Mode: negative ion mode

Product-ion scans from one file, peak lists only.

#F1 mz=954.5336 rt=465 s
(931.525, 999)
(637.432, 468)
(932.527, 411)
(799.482, 240)
(475.378, 235)
(161.046, 158)
(638.438, 152)
(954.537, 105)
(800.487, 93)
(769.471, 74)
(619.424, 67)
(933.531, 62)

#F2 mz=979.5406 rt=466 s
(932.526, 999)
(638.438, 939)
(113.024, 732)
(933.530, 674)
(161.046, 468)
(476.383, 461)
(637.432, 430)
(639.440, 374)
(800.487, 336)
(475.378, 325)
(119.035, 314)
(801.494, 182)
(770.480, 179)
(620.424, 162)

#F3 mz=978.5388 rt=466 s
(637.432, 999)
(932.527, 945)
(931.525, 889)
(113.024, 786)
(475.378, 660)
(638.438, 648)
(161.046, 535)
(119.035, 379)
(799.483, 305)
(476.384, 300)
(800.487, 268)
(933.531, 218)
(179.056, 190)
(619.423, 179)

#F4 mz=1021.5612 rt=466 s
(637.432, 999)
(931.524, 932)
(475.378, 552)
(113.025, 487)
(161.046, 379)
(799.482, 316)
(932.525, 280)
(638.438, 229)
(119.035, 180)
(769.470, 157)
(619.423, 117)
(179.056, 113)
(143.035, 98)
(159.030, 97)

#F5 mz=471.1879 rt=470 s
(59.014, 999)
(71.014, 843)
(89.024, 782)
(101.024, 746)
(221.067, 520)
(221.066, 498)
(113.024, 493)
(161.046, 397)
(221.069, 342)
(221.065, 317)
(119.035, 278)
(161.044, 248)
(85.030, 245)
(131.035, 242)

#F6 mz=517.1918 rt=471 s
(71.014, 999)
(221.067, 914)
(89.024, 890)
(59.014, 869)
(101.024, 859)
(113.024, 568)
(161.046, 542)
(179.056, 491)
(119.035, 427)
(131.035, 265)
(85.030, 260)
(73.030, 203)
(143.035, 119)
(263.077, 109)

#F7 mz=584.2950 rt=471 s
(131.035, 999)
(149.046, 874)
(191.056, 675)
(538.288, 591)
(475.378, 454)
(161.046, 370)
(538.788, 287)
(143.035, 147)
(465.260, 128)
(125.024, 105)
(132.039, 98)
(159.030, 96)
(476.383, 96)
(391.285, 78)

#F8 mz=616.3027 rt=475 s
(179.056, 999)
(570.295, 856)
(161.046, 714)
(570.796, 561)
(221.067, 554)
(143.035, 255)
(493.390, 170)
(131.035, 145)
(159.030, 136)
(526.115, 96)
(570.104, 62)
(571.299, 59)
(494.392, 58)
(149.046, 56)

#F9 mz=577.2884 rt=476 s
(531.281, 999)
(399.238, 279)
(101.024, 272)
(71.014, 231)
(161.046, 229)
(532.282, 142)
(113.024, 116)
(73.030, 110)
(89.024, 107)
(85.030, 94)
(99.009, 48)
(149.045, 40)
(83.014, 38)
(159.030, 35)

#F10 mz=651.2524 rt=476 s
(89.024, 999)
(71.014, 516)
(101.024, 499)
(149.045, 298)
(99.009, 273)
(113.024, 235)
(131.035, 222)
(179.056, 221)
(191.056, 187)
(73.030, 172)
(119.035, 163)
(161.046, 160)
(221.067, 156)
(125.024, 131)

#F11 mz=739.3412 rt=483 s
(693.335, 999)
(531.281, 386)
(89.024, 224)
(101.024, 202)
(694.336, 199)
(149.045, 118)
(561.291, 118)
(179.056, 103)
(161.046, 92)
(113.024, 89)
(99.009, 73)
(399.238, 72)
(125.024, 64)
(131.035, 61)

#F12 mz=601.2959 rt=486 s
(131.035, 999)
(191.056, 947)
(149.045, 488)
(131.034, 485)
(191.058, 470)
(131.036, 416)
(191.054, 383)
(149.047, 306)
(161.046, 169)
(149.044, 151)
(161.044, 98)
(493.390, 72)
(125.025, 62)
(129.019, 58)

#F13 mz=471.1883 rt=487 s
(59.014, 999)
(71.014, 954)
(89.024, 798)
(101.024, 763)
(221.067, 514)
(113.024, 505)
(161.046, 420)
(119.035, 304)
(85.030, 280)
(131.035, 265)
(73.030, 186)
(179.056, 172)
(83.014, 100)
(87.009, 98)

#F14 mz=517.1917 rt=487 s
(221.067, 999)
(59.014, 895)
(71.014, 877)
(101.024, 868)
(89.024, 856)
(161.046, 607)
(113.024, 543)
(179.056, 535)
(119.035, 423)
(131.035, 326)
(85.030, 250)
(73.030, 183)
(143.035, 122)
(83.014, 106)

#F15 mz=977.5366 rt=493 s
(637.432, 999)
(931.524, 638)
(113.024, 564)
(475.378, 535)
(161.045, 368)
(799.483, 339)
(119.035, 217)
(638.438, 208)
(932.527, 205)
(619.424, 131)
(179.056, 121)
(131.035, 99)
(143.035, 98)
(800.488, 88)

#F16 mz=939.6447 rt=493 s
(939.643, 999)
(903.665, 357)
(904.667, 102)
(451.329, 46)
(175.040, 30)
(165.056, 27)
(677.495, 25)
(595.721, 19)
(100.981, 19)
(178.167, 17)
(155.170, 16)
(114.985, 15)
(101.076, 14)

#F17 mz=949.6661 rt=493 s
(903.665, 999)
(904.666, 336)
(451.328, 156)
(677.494, 75)
(225.161, 57)
(885.654, 47)
(819.612, 21)
(452.332, 21)

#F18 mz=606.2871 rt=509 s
(161.046, 999)
(179.056, 879)
(560.285, 588)
(221.067, 575)
(143.035, 347)
(131.035, 284)
(560.786, 280)
(473.365, 267)
(159.030, 257)
(323.098, 152)
(561.290, 138)
(479.259, 90)
(474.367, 88)

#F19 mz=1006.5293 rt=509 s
(637.432, 999)
(179.056, 678)
(799.483, 634)
(959.525, 573)
(161.046, 531)
(221.067, 446)
(797.467, 344)
(960.526, 293)
(475.378, 267)
(638.439, 248)
(800.487, 211)
(845.499, 185)
(961.538, 182)

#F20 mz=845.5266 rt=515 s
(637.432, 999)
(799.482, 415)
(475.378, 365)
(161.046, 248)
(638.438, 204)
(800.487, 88)
(179.057, 88)
(476.384, 65)
(159.030, 59)
(619.422, 44)

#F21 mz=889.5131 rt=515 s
(637.432, 999)
(101.024, 754)
(475.378, 479)
(116.994, 475)
(620.628, 468)
(650.796, 462)
(743.053, 455)
(741.798, 448)
(319.142, 417)
(687.844, 411)
(253.317, 397)
(425.289, 384)

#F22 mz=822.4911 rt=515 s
(637.432, 999)
(475.378, 609)
(161.046, 373)
(638.438, 339)
(799.483, 263)
(476.383, 116)
(800.489, 116)
(179.057, 68)
(391.285, 62)
(159.030, 59)
(639.440, 52)
(619.424, 50)

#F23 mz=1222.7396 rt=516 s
(637.433, 999)
(799.483, 457)
(475.378, 445)
(638.438, 265)
(800.488, 149)
(845.487, 113)
(476.383, 104)
(179.056, 76)
(619.423, 56)
(391.285, 49)
(846.491, 39)

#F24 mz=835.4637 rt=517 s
(835.460, 999)
(243.907, 133)
(637.432, 133)
(668.884, 117)
(725.607, 113)
(228.898, 109)

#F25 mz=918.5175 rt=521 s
(637.432, 999)
(799.483, 535)
(475.378, 382)
(161.046, 348)
(783.489, 274)
(638.438, 260)
(800.488, 186)
(619.423, 149)
(845.495, 117)
(765.482, 116)
(179.056, 100)
(476.383, 98)
(784.490, 89)

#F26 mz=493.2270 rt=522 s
(447.224, 999)
(315.182, 448)
(101.024, 262)
(71.014, 205)
(161.046, 203)
(448.225, 164)
(73.030, 127)
(113.024, 109)
(85.030, 102)
(59.014, 97)
(89.024, 53)
(316.185, 49)
(83.014, 40)
(99.009, 39)

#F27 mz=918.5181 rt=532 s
(637.433, 999)
(475.379, 517)
(799.483, 502)
(161.045, 351)
(638.432, 314)
(783.489, 302)
(800.487, 187)
(619.424, 145)
(179.056, 124)
(476.384, 120)
(765.481, 114)
(784.491, 106)

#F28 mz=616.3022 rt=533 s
(179.057, 999)
(570.295, 878)
(161.046, 719)
(570.801, 431)
(221.067, 415)
(131.035, 190)
(143.035, 168)
(493.390, 128)
(571.299, 113)
(159.030, 110)
(323.098, 59)
(475.378, 56)
(297.843, 55)
(510.344, 52)

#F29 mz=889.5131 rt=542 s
(852.395, 999)
(853.402, 898)
(101.024, 639)
(667.439, 639)
(249.782, 621)
(475.378, 593)
(261.235, 584)
(96.070, 572)
(637.433, 566)
(431.778, 561)
(113.024, 546)
(516.823, 542)
(130.978, 530)
(395.174, 513)

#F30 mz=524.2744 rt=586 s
(113.024, 999)
(161.046, 554)
(475.378, 384)
(119.035, 243)
(143.035, 178)
(179.056, 165)
(476.383, 130)
(125.025, 97)
(221.067, 96)
(131.035, 79)
(114.028, 77)
(159.030, 71)
(391.286, 67)
(112.017, 37)

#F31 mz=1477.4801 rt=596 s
(781.474, 999)
(637.432, 579)
(619.423, 540)
(782.481, 438)
(841.496, 430)
(799.483, 326)
(475.378, 251)
(620.424, 229)
(638.432, 225)
(842.494, 206)
(800.488, 155)

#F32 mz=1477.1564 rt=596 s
(781.475, 999)
(637.432, 596)
(619.424, 548)
(841.497, 451)
(782.481, 403)
(799.483, 348)
(475.378, 259)
(638.432, 200)
(620.424, 196)
(842.494, 195)
(800.488, 146)

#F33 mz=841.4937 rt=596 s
(113.024, 999)
(101.024, 901)
(637.433, 558)
(475.378, 383)
(619.424, 380)
(89.024, 306)
(161.046, 290)
(95.014, 166)
(119.035, 164)
(638.439, 110)
(620.424, 87)
(391.285, 86)
(143.035, 72)
(99.009, 72)

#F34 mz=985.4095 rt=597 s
(116.929, 999)
(852.395, 259)
(863.385, 253)
(853.402, 242)
(985.407, 201)
(941.420, 151)
(905.396, 86)
(864.391, 82)
(899.407, 70)
(942.426, 47)
(854.400, 43)
(117.929, 42)

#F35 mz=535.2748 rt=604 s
(113.024, 999)
(161.046, 537)
(119.035, 513)
(179.056, 317)
(143.035, 196)
(493.390, 147)
(131.035, 105)
(159.030, 82)
(149.046, 76)
(221.067, 57)
(125.025, 51)
(296.828, 47)
(151.999, 46)
(440.792, 45)

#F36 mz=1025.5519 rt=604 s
(799.483, 999)
(979.542, 892)
(980.549, 325)
(817.494, 325)
(113.024, 297)
(800.488, 272)
(655.445, 173)
(161.046, 145)
(119.035, 124)
(637.433, 95)
(818.495, 90)
(179.056, 62)

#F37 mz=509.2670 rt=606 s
(113.024, 999)
(161.046, 469)
(475.378, 349)
(476.383, 147)
(119.035, 113)
(131.035, 110)
(143.036, 90)
(159.030, 71)
(191.056, 53)
(125.025, 53)
(391.286, 47)
(114.028, 46)
(149.045, 43)
(179.056, 31)

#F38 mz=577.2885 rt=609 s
(531.281, 999)
(89.024, 150)
(71.014, 145)
(532.282, 141)
(101.024, 141)
(399.238, 140)
(161.046, 97)
(149.045, 71)
(73.030, 59)
(113.024, 59)
(99.009, 42)
(119.035, 34)
(85.030, 34)
(131.035, 30)

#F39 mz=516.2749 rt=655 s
(113.024, 999)
(161.046, 378)
(475.378, 166)
(143.035, 127)
(119.035, 100)
(205.072, 70)
(131.035, 69)
(114.028, 63)
(163.061, 61)
(115.040, 55)
(476.384, 55)
(127.040, 48)
(391.286, 48)
(125.025, 47)

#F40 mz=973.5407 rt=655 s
(113.024, 999)
(927.532, 743)
(637.432, 305)
(928.539, 206)
(161.046, 171)
(619.424, 158)
(765.481, 116)
(143.035, 97)
(475.378, 75)
(781.475, 72)
(205.072, 64)
(638.438, 56)
(131.035, 45)
(783.487, 43)

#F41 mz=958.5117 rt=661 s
(945.538, 999)
(637.431, 759)
(927.532, 718)
(619.423, 621)
(475.377, 493)
(161.046, 492)
(946.550, 414)
(781.473, 383)
(928.539, 300)
(638.437, 237)
(799.482, 211)
(783.489, 204)
(620.422, 166)

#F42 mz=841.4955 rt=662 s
(113.024, 999)
(101.024, 992)
(637.433, 504)
(619.424, 443)
(475.378, 391)
(89.024, 347)
(161.046, 331)
(119.035, 216)
(95.014, 167)
(638.432, 117)
(620.425, 117)
(391.286, 94)
(99.009, 77)
(143.035, 77)

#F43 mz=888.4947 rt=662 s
(101.024, 999)
(113.024, 930)
(620.424, 400)
(161.046, 373)
(621.428, 354)
(119.035, 261)
(619.423, 209)
(639.440, 207)
(114.028, 205)
(476.383, 192)
(638.438, 155)
(95.014, 150)
(475.378, 146)
(102.028, 139)

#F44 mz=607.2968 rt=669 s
(179.056, 999)
(161.046, 567)
(221.067, 484)
(143.035, 228)
(131.035, 166)
(159.030, 74)
(222.070, 54)
(149.045, 52)
(537.340, 42)
(180.060, 39)
(162.048, 32)

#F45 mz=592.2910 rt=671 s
(131.035, 999)
(191.056, 901)
(149.045, 434)
(147.030, 269)
(161.046, 264)
(125.024, 134)
(475.378, 121)
(143.035, 101)
(192.060, 70)
(129.020, 69)
(132.039, 57)
(293.088, 52)
(159.030, 35)
(179.057, 32)

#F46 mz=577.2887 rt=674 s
(531.281, 999)
(399.238, 757)
(101.024, 352)
(71.014, 325)
(161.046, 312)
(113.024, 165)
(85.030, 145)
(532.282, 133)
(73.030, 132)
(89.024, 115)
(400.242, 82)
(159.030, 50)
(83.014, 49)
(99.009, 49)

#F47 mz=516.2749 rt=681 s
(113.025, 999)
(475.378, 458)
(475.382, 414)
(161.046, 412)
(475.373, 310)
(113.023, 298)
(475.386, 256)
(161.044, 217)
(143.035, 205)
(119.035, 168)
(475.369, 159)
(161.047, 154)
(475.390, 111)
(143.034, 109)

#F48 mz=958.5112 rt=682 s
(945.539, 999)
(927.533, 873)
(637.432, 828)
(619.423, 467)
(946.551, 417)
(161.046, 412)
(475.377, 398)
(928.538, 350)
(781.473, 324)
(799.482, 285)
(638.438, 277)
(783.490, 175)

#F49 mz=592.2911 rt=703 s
(131.035, 999)
(191.056, 912)
(149.046, 494)
(161.046, 194)
(125.025, 63)
(129.020, 62)
(192.060, 52)
(221.067, 42)
(150.049, 42)
(143.035, 41)
(132.039, 40)
(251.078, 36)
(545.298, 26)
(537.340, 24)

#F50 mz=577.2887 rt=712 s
(531.281, 999)
(399.238, 260)
(101.024, 197)
(161.046, 155)
(532.282, 149)
(71.014, 148)
(113.024, 83)
(73.030, 74)
(85.030, 69)
(89.024, 61)
(99.009, 35)
(83.014, 28)
(400.242, 24)
(159.030, 24)

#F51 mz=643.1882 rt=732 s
(101.024, 999)
(73.030, 748)
(221.067, 695)
(71.014, 563)
(113.024, 440)
(161.046, 390)
(203.056, 386)
(89.024, 300)
(131.035, 283)
(85.030, 248)
(263.077, 245)
(83.014, 231)
(179.056, 176)
(119.035, 165)

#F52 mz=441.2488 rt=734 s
(113.025, 999)
(101.024, 736)
(161.046, 255)
(95.014, 208)
(119.035, 97)
(99.009, 72)
(143.035, 68)
(391.286, 47)
(114.028, 39)
(125.025, 37)
(102.028, 30)
(97.030, 30)
(157.913, 29)

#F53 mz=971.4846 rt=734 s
(113.025, 999)
(619.423, 642)
(637.433, 446)
(161.046, 323)
(781.474, 191)
(475.378, 180)
(620.423, 158)
(143.035, 107)
(119.035, 88)
(763.468, 81)
(638.439, 73)
(799.483, 69)
(179.056, 68)
(476.384, 62)

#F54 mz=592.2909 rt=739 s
(149.045, 999)
(131.035, 718)
(191.056, 605)
(161.046, 225)
(159.030, 56)
(125.025, 56)
(143.035, 43)
(179.056, 41)
(150.049, 37)
(546.288, 26)
(311.100, 26)
(132.039, 25)
(537.345, 23)
(578.932, 21)

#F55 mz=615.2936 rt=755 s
(179.056, 999)
(221.067, 478)
(161.046, 477)
(143.035, 179)
(131.035, 168)
(149.046, 97)
(159.030, 84)
(603.393, 66)
(180.060, 57)
(222.070, 39)
(604.391, 27)
(545.298, 26)
(546.303, 26)

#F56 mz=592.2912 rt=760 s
(131.035, 999)
(149.046, 950)
(191.056, 929)
(161.046, 264)
(125.025, 122)
(179.056, 114)
(475.378, 96)
(221.067, 71)
(159.030, 65)
(143.035, 57)
(293.090, 53)
(129.019, 49)
(132.039, 48)
(561.344, 39)

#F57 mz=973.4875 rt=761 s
(113.024, 999)
(620.424, 477)
(161.046, 307)
(638.438, 256)
(619.424, 216)
(621.428, 179)
(637.433, 156)
(782.481, 151)
(973.496, 146)
(476.384, 145)
(792.429, 144)
(475.378, 135)
(639.440, 130)
(114.028, 119)

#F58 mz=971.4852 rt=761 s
(113.024, 999)
(619.423, 724)
(637.433, 472)
(971.482, 456)
(161.046, 353)
(781.475, 251)
(475.378, 232)
(791.420, 204)
(620.425, 189)
(119.035, 158)
(391.285, 103)
(679.440, 87)
(179.056, 86)
(638.439, 79)

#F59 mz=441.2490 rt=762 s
(113.024, 999)
(101.024, 893)
(161.046, 343)
(95.014, 195)
(391.286, 127)
(159.030, 126)
(119.035, 80)
(97.030, 60)
(99.009, 58)
(114.028, 48)
(143.035, 43)
(179.056, 42)
(273.242, 36)
(199.980, 35)

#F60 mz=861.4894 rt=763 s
(815.478, 999)
(101.024, 316)
(816.485, 284)
(113.024, 222)
(653.429, 216)
(161.046, 163)
(119.035, 62)
(99.009, 52)
(654.435, 42)
(125.025, 38)
(143.035, 36)
(159.030, 31)
(221.067, 31)
(179.056, 30)
